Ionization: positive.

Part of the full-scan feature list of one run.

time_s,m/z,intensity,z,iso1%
463,146.118,1.8e6,1,6
464,230.027,2.7e6,1,7
464,225.071,2.4e6,1,6
464,190.035,1.6e6,-,-
472,116.071,2.1e7,1,6
472,122.084,4.4e6,-,-
472,118.086,3.2e6,-,-
472,222.043,5.0e5,1,8
476,207.061,6.6e5,-,-
478,366.132,7.7e5,1,16
478,104.071,6.5e5,-,-
478,252.107,5.0e5,-,-
482,306.129,1.2e6,1,13
482,173.092,4.9e5,1,7
484,166.053,1.5e7,1,6
484,154.044,1.6e6,-,-
484,171.064,9.4e5,-,-
484,149.027,7.7e5,1,6
484,249.108,5.2e5,1,13
485,172.067,2.1e7,-,-
485,174.063,9.7e5,-,-
491,203.066,5.1e6,1,8
493,185.056,1.1e6,1,7
493,104.071,8.9e5,-,-
496,354.102,3.1e6,1,12
496,344.090,9.1e5,1,12
496,296.097,8.0e5,-,-
498,204.087,3.0e6,1,9
498,269.039,1.3e6,1,8
500,247.057,1.6e7,1,7
500,171.113,2.0e6,1,9
500,314.053,1.6e6,1,8
500,173.021,8.3e5,-,-
500,391.080,6.5e5,1,13
501,298.093,9.2e6,1,9
501,297.097,2.3e6,-,-
501,281.067,6.3e5,1,9
503,219.097,1.8e6,-,-
504,120.066,1.2e6,-,-
507,303.049,2.7e6,1,9
507,166.053,2.3e6,-,-
507,104.071,1.3e6,-,-
507,214.032,1.2e6,-,-
507,102.055,1.1e6,-,-
507,302.052,7.1e5,-,-
507,319.022,6.8e5,1,11
507,252.144,5.3e5,-,-
507,233.076,5.3e5,-,-
509,257.076,1.5e6,1,11
509,250.092,6.6e5,-,-
509,234.077,5.7e5,-,-
509,173.056,5.0e5,-,-
510,89.034,1.3e6,-,-
510,166.071,5.8e5,-,-
510,195.061,5.1e5,-,-
512,104.107,1.5e7,-,-
512,192.050,8.5e6,1,7
512,232.042,4.4e6,1,6
512,210.061,2.9e6,1,7
512,209.077,2.0e6,1,9
512,291.051,1.9e6,1,9
512,308.078,1.8e6,1,16
512,208.045,1.6e6,1,6
512,176.055,1.2e6,-,-
512,313.033,9.2e5,-,-
512,146.045,9.1e5,-,-
512,148.060,7.4e5,-,-
513,212.095,3.2e7,1,7
513,174.040,1.2e7,1,6
513,190.035,2.0e6,-,-
513,191.066,1.1e6,1,5
513,132.076,1.0e6,-,-
513,156.029,8.0e5,-,-
513,147.029,7.9e5,-,-
513,280.102,6.5e5,1,10
513,144.029,5.8e5,-,-
513,307.081,5.1e5,-,-
513,129.018,4.8e5,-,-
515,713.065,4.7e6,1,6
515,711.068,4.0e6,1,8
515,717.059,2.2e6,1,6
515,709.071,2.1e6,1,6
515,338.049,1.6e6,-,-
515,340.046,1.1e6,-,-
515,446.053,9.5e5,-,-
515,336.052,8.3e5,-,-
515,448.050,7.1e5,-,-
515,499.056,6.8e5,-,-
515,497.059,5.9e5,-,-
515,342.043,5.3e5,-,-
515,501.053,5.1e5,-,-
515,707.074,4.9e5,-,-
516,120.065,3.0e7,1,4
516,125.076,1.6e7,-,-
516,102.055,4.7e6,1,4
516,74.060,2.2e6,1,4
516,78.067,1.5e6,-,-
516,274.091,7.4e5,1,13
516,444.056,7.0e5,-,-
516,124.073,5.9e5,-,-
